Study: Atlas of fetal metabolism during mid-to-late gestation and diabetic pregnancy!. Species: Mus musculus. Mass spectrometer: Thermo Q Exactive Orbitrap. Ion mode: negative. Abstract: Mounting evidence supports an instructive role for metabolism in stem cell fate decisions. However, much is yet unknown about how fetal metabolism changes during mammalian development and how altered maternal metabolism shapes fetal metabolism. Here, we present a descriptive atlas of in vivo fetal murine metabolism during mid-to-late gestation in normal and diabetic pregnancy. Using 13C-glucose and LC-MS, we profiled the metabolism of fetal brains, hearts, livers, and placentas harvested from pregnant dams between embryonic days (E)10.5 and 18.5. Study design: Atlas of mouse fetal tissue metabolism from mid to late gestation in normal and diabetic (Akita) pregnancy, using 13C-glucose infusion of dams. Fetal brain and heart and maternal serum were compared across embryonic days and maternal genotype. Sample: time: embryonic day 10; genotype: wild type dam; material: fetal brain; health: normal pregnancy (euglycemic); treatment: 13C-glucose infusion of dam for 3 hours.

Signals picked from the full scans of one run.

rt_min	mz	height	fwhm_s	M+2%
11.05	286.0676	4.0e4	17	-
11.05	139.9976	3.6e4	21	-
11.05	326.0598	3.1e4	17	-
11.05	402.0549	2.7e4	17	-
11.05	251.0407	2.6e4	25	-
11.05	118.0495	2.4e4	366	-
11.05	343.0625	2.3e4	129	-
11.05	503.9429	1.6e4	32	-
11.05	348.0418	1.3e4	14	-
11.05	428.0155	1.2e4	84	-
11.05	227.0699	1.1e4	25	-
11.05	424.0365	1.1e4	14	-
11.05	189.0720	1.1e4	17	-
11.05	198.9232	1.0e4	71	-
11.05	178.9385	9.7e3	67	-
11.05	412.0903	9.1e3	49	-
11.05	138.9458	8.4e3	57	-
11.05	232.9003	8.4e3	57	-
11.05	189.0758	7.7e3	32	-
11.11	174.9168	2.7e4	85	-
11.11	274.9058	1.8e4	78	-
11.11	294.8672	1.1e4	60	-
11.11	338.8688	1.1e4	67	-
11.11	201.0758	9.6e3	343	-
11.11	136.9900	8.1e3	53	-
11.17	304.0603	1.7e5	17	-
11.17	183.0277	7.6e4	63	-
11.17	240.8891	1.8e4	88	-
11.17	188.0918	1.3e4	235	-
11.17	300.8842	9.3e3	46	-
11.17	145.9485	8.8e3	71	-
11.17	347.9868	8.8e3	57	-
11.22	161.0079	1.6e5	17	-
11.22	258.8912	2.8e4	81	-
11.22	264.9078	2.2e4	81	-
11.22	422.0866	2.1e4	18	-
11.22	94.9693	2.0e4	46	-
11.22	307.9946	1.7e4	81	-
11.22	370.0194	1.6e4	35	-
11.22	185.0442	1.3e4	46	-
